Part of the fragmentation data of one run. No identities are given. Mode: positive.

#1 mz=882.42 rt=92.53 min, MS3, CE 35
strong (>30%): 790.171 838.127

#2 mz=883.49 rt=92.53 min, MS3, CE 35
strong (>30%): 557.949 485.735 530.540 397.195 292.166 838.478 572.962 617.301 486.694 706.300
medium (5-30%): 449.087 689.598 662.034 255.286 618.108 310.291

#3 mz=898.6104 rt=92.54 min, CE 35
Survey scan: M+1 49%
strong (>30%): 881.381
medium (5-30%): 291.224
weak (<5%): 397.167 573.355 309.124 353.148 837.403 529.188

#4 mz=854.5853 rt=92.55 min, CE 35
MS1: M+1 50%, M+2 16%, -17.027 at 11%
strong (>30%): 837.352 838.488
medium (5-30%): 291.185 335.160
weak (<5%): 749.440 485.209 352.981 397.128 309.152 529.453

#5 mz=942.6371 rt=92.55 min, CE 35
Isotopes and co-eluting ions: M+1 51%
strong (>30%): 926.382 925.378
medium (5-30%): 335.303 291.108
weak (<5%): 353.119 309.026 793.576 881.507 837.700 484.890 573.270 486.032 397.080 469.390 599.887

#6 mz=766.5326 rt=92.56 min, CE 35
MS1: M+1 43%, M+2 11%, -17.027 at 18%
strong (>30%): 749.302
medium (5-30%): 291.246 661.479
weak (<5%): 705.483 335.219

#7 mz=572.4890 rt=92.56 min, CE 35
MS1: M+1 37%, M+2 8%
strong (>30%): 439.413 327.292 440.392 383.358
medium (5-30%): 299.260 328.293 411.416 355.373 412.480
weak (<5%): 300.324 555.185 356.336

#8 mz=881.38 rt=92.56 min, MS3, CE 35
strong (>30%): 573.690 837.432 397.149
medium (5-30%): 395.032 275.487

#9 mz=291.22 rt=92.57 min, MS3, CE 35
strong (>30%): 247.274

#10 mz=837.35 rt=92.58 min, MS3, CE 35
strong (>30%): 299.210 573.355
medium (5-30%): 583.297 405.123 291.323 808.751 265.074 645.360

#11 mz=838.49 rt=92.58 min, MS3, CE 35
strong (>30%): 749.369 291.275 440.941 662.378 617.489 379.388
medium (5-30%): 343.232 395.014 311.271 763.406 485.306 273.209 335.246 712.301 361.409 317.379 493.275 267.370 264.797 711.410 491.312 793.361

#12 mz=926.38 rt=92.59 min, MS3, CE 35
strong (>30%): 749.259 561.383 354.460 352.977

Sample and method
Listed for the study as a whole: food metagenome, blank sample
Mass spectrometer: LTQ-FT (Thermo Fisher Scientific)
Sample: organism: food metagenome; food: Cheese (Parmesan)
Title: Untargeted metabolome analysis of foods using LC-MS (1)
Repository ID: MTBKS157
